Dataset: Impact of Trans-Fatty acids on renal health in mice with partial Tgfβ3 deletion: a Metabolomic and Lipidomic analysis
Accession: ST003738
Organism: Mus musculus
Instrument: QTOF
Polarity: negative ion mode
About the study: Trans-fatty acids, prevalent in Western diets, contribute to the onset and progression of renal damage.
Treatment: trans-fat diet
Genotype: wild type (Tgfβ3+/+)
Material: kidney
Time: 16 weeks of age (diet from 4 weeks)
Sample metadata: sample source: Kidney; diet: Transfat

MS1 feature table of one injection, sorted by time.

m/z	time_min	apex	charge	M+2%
330.953	17.19	1.3e3	-	-
158.939	17.19	1.0e3	-	-
607.040	17.21	2.2e3	-	-
392.976	17.21	1.1e3	-	-
849.669	17.22	3.0e3	1	-
741.510	17.22	1.3e3	-	-
765.388	17.24	2.3e3	-	-
685.562	17.24	1.7e3	-	-
139.890	17.24	1.1e3	-	-
371.004	17.24	1.1e3	-	-
494.877	17.24	1.0e3	-	-
882.617	17.26	2.5e3	-	-
760.434	17.27	2.0e3	1	49
894.623	17.29	2.9e3	-	-
770.464	17.29	1.4e3	-	-
817.631	17.31	2.6e3	1	-
767.386	17.31	1.5e3	1	-
729.490	17.32	2.1e3	-	-
960.600	17.32	1.2e3	-	-
844.547	17.34	1.9e3	1	-
299.027	17.34	9.7e2	-	-
123.878	17.37	1.0e3	-	-
233.860	17.37	9.6e2	-	-
847.654	17.39	1.3e3	-	-
672.027	17.39	1.0e3	-	-
953.109	17.41	1.0e3	-	-
723.577	17.41	9.5e2	-	-
895.625	17.42	1.1e3	-	-
1037.156	17.44	2.3e3	-	-
413.003	17.44	1.7e3	-	-
296.991	17.44	1.3e3	-	-
1000.583	17.44	1.1e3	1	-
671.030	17.44	9.6e2	-	-
814.570	17.46	1.0e3	-	-
745.048	17.46	9.9e2	-	-
99.945	17.47	1.2e3	-	-
923.647	17.49	2.3e3	-	-
170.870	17.49	1.1e3	-	-
429.047	17.49	1.0e3	-	-
824.428	17.49	9.7e2	-	-
